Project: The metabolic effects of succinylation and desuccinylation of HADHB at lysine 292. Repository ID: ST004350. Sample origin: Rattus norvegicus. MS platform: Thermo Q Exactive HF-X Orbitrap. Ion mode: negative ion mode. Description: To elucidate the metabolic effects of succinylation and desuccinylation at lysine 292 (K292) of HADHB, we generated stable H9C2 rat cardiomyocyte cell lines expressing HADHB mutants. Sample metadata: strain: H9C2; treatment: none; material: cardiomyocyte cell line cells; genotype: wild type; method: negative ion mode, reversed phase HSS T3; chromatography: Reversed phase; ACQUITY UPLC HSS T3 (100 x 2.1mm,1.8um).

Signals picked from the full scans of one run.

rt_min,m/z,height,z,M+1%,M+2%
8.73,149.0088,2.0e6,-,-,-
8.73,295.2633,1.9e6,-,-,-
8.73,299.0250,1.7e6,-,-,-
8.73,796.5230,1.1e6,-,-,-
8.73,770.4995,6.4e5,-,-,-
8.75,742.5390,5.6e6,-,-,-
8.75,772.5225,5.5e6,-,-,-
8.75,776.5582,5.3e6,1,60,51
8.75,819.5137,4.9e6,-,-,-
8.75,598.5421,4.6e6,-,-,-
8.75,127.0002,4.3e6,-,-,-
8.75,720.4945,4.1e6,-,-,-
8.75,771.5162,4.0e6,-,-,-
8.75,716.5230,3.8e6,1,40,-
8.75,401.3263,3.5e6,-,-,-
8.75,700.5313,3.4e6,1,71,-
8.75,721.5020,3.3e6,-,-,-
8.75,788.5334,3.1e6,-,-,-
8.75,726.5429,2.5e6,-,-,-
8.75,736.5271,2.4e6,-,-,-
8.75,287.9931,2.3e6,-,-,-
8.75,768.5516,2.2e6,-,-,-
8.75,821.5328,1.9e6,-,-,-
8.75,719.4894,1.8e6,-,-,-
8.75,225.0248,1.8e6,-,-,-
8.75,807.5073,1.8e6,-,-,-
8.75,245.9830,1.6e6,-,-,-
8.75,297.2787,1.4e6,-,-,-
8.75,698.5154,1.4e6,-,-,-
8.75,760.5180,1.3e6,-,-,-
8.75,798.5299,1.2e6,-,-,-
8.75,83.1698,7.7e5,-,-,-
8.76,299.0050,6.0e6,-,-,-
8.76,316.9775,5.3e6,-,-,-
8.76,480.3101,5.2e6,1,21,-
8.76,317.9762,3.7e6,-,-,-
8.76,525.3047,2.2e6,-,-,-
8.76,526.2918,2.0e6,-,-,-
8.76,797.5257,1.1e6,-,-,-
8.76,156.9118,1.1e6,-,-,-
8.77,325.1850,6.6e6,1,23,-
8.77,459.2267,6.1e6,-,-,-
8.77,457.2261,5.6e6,-,-,-
8.77,339.1994,5.2e6,1,22,-
8.77,210.9276,4.2e6,-,-,-
8.77,408.9379,3.9e6,-,-,-
8.77,410.9344,3.8e6,-,-,-
8.77,500.2749,3.6e6,1,34,-
8.77,135.0299,3.3e6,-,-,-
8.77,311.1675,3.2e6,-,-,-
8.77,291.9874,3.1e6,-,-,-
8.77,132.8666,3.1e6,-,-,-
8.77,134.8640,2.8e6,-,-,-
8.77,461.2217,2.2e6,-,-,-
8.77,390.2675,2.0e6,-,-,-
8.77,417.3217,1.9e6,-,-,-
8.77,211.9282,1.8e6,-,-,-
8.77,478.2935,1.7e6,-,-,-
8.77,374.9890,1.6e6,-,-,-
8.77,523.2865,1.6e6,-,-,-
8.77,207.9336,1.5e6,-,-,-
8.77,841.5841,1.3e6,-,-,-
8.77,441.2523,1.2e6,-,-,-
8.77,433.1809,1.2e6,-,-,-
8.77,102.0186,1.2e6,-,-,-
8.77,508.3415,8.4e5,-,-,-
8.77,293.1785,7.9e5,-,-,-
8.77,435.2509,7.6e5,-,-,-
8.77,295.2277,6.0e5,-,-,-
8.78,819.5889,5.8e6,1,41,-
8.78,844.6066,5.7e6,1,57,-
8.78,118.0500,4.5e6,-,-,-
8.78,791.5613,3.3e6,-,-,-
8.78,846.6261,3.2e6,-,-,-
8.78,764.5369,3.0e6,-,-,-
8.78,744.5527,2.6e6,-,-,-
8.78,687.5463,2.3e6,-,-,-
8.78,789.6070,2.2e6,-,-,-
8.78,804.5818,1.6e6,-,-,-
8.78,824.5885,1.4e6,-,-,-
8.78,762.5145,1.4e6,-,-,-
8.78,832.6005,9.5e5,-,-,-
8.78,743.5495,8.0e5,-,-,-
8.78,452.2777,6.6e5,-,-,-
8.78,206.9348,6.2e5,-,-,-
8.80,582.3748,2.7e6,-,-,-
8.80,868.6107,2.3e6,1,31,-
8.80,183.0041,2.0e6,-,-,-
8.80,436.2840,1.9e6,-,-,-
8.80,212.9270,1.3e6,-,-,-
8.80,759.5660,1.2e6,-,-,-
8.80,104.0341,1.2e6,-,-,-
8.80,461.3683,1.1e6,-,-,-
8.80,136.8616,9.4e5,-,-,-
8.80,779.5676,8.4e5,-,-,-
8.80,830.5924,6.3e5,-,-,-
8.80,702.5461,5.6e5,-,-,-
8.80,474.6873,5.0e5,-,-,-
8.81,184.8853,3.4e6,-,-,-
8.81,737.5379,2.2e6,-,-,-
